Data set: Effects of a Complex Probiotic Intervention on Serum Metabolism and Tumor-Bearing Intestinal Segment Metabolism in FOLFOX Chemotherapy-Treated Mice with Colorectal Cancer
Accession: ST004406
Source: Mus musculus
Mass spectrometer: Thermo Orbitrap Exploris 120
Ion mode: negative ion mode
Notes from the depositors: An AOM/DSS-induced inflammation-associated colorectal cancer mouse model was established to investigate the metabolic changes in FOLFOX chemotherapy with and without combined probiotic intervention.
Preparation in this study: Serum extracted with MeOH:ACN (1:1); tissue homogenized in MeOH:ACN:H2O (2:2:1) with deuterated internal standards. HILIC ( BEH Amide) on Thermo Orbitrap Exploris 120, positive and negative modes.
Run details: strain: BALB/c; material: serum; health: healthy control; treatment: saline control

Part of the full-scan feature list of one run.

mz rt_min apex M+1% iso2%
147.946 3.04 1.2e5 - -
188.999 3.04 1.1e5 - -
265.074 3.04 1.0e5 - -
453.895 3.04 1.0e5 - -
494.955 3.04 9.8e4 - -
381.239 3.04 9.1e4 - -
171.027 3.04 7.8e4 - -
379.224 3.04 7.8e4 - -
281.088 3.04 7.6e4 - -
435.030 3.04 7.4e4 - -
132.946 3.04 7.2e4 - -
924.693 3.04 6.0e4 - -
842.751 3.04 5.7e4 - -
572.858 3.04 5.4e4 - -
207.050 3.04 5.1e4 - -
122.024 3.04 4.4e4 - -
566.899 3.04 4.1e4 - -
146.024 3.04 3.6e4 - -
267.074 3.05 1.8e6 13 -
407.986 3.05 1.7e6 12 19
505.962 3.05 1.5e6 - -
310.933 3.05 1.3e6 8 21
686.808 3.05 1.3e6 16 49
242.043 3.05 9.5e5 8 9
603.939 3.05 8.8e5 - -
588.832 3.05 8.7e5 12 42
392.879 3.05 8.6e5 8 32
294.902 3.05 6.5e5 - -
490.855 3.05 5.7e5 - -
310.009 3.05 5.5e5 - -
215.007 3.05 4.4e5 - -
434.946 3.05 4.3e5 - -
301.062 3.05 4.0e5 - -
128.071 3.05 3.6e5 - -
507.960 3.05 3.5e5 - -
226.048 3.05 3.3e5 - -
701.915 3.05 3.2e5 - -
196.058 3.05 2.9e5 - -
465.043 3.05 2.6e5 - -
463.028 3.05 2.5e5 - -
249.025 3.05 2.5e5 - -
463.952 3.05 2.4e5 - -
238.092 3.05 2.3e5 - -
648.849 3.05 2.3e5 31 71
741.850 3.05 2.3e5 - -
137.996 3.05 2.2e5 - -
561.929 3.05 1.9e5 - -
715.396 3.05 1.9e5 - -
510.932 3.05 1.8e5 - -
685.386 3.05 1.8e5 - -
492.853 3.05 1.7e5 - -
212.956 3.05 1.7e5 - -
296.900 3.05 1.6e5 - -
839.827 3.05 1.6e5 - -
550.875 3.05 1.5e5 42 63
283.105 3.05 1.4e5 - -
356.940 3.05 1.4e5 - -
391.151 3.05 1.4e5 - -
365.975 3.05 1.3e5 - -
198.017 3.05 1.3e5 - -
643.874 3.05 1.2e5 - -
352.212 3.05 1.1e5 - -
368.155 3.05 1.1e5 - -
447.921 3.05 1.1e5 - -
1080.703 3.05 1.1e5 - -
510.884 3.05 1.0e5 - -
367.066 3.05 9.8e4 - -
608.908 3.05 9.6e4 - -
545.898 3.05 9.6e4 - -
840.750 3.05 9.2e4 - -
97.977 3.05 9.2e4 - -
592.830 3.05 9.0e4 - -
490.913 3.05 9.0e4 - -
824.722 3.05 8.6e4 - -
355.918 3.05 8.5e4 - -
215.014 3.05 8.1e4 - -
228.027 3.05 8.0e4 - -
465.950 3.05 8.0e4 - -
396.978 3.05 8.0e4 - -
349.944 3.05 7.7e4 - -
659.906 3.05 7.0e4 - -
826.718 3.05 6.8e4 - -
412.907 3.05 6.5e4 - -
235.083 3.05 6.4e4 - -
768.812 3.05 5.7e4 - -
287.051 3.05 5.4e4 - -
103.956 3.05 4.6e4 - -
144.066 3.05 3.9e4 - -
294.118 3.06 1.5e6 10 -
221.030 3.06 3.6e5 - -
217.011 3.06 2.4e5 - -
262.092 3.06 1.4e5 - -
644.798 3.06 1.3e5 - -
292.102 3.06 1.1e5 - -
235.120 3.06 8.9e4 - -
670.835 3.06 7.8e4 - -
154.061 3.06 7.7e4 - -
268.129 3.06 7.6e4 - -
202.938 3.06 7.6e4 - -
233.077 3.06 7.0e4 - -
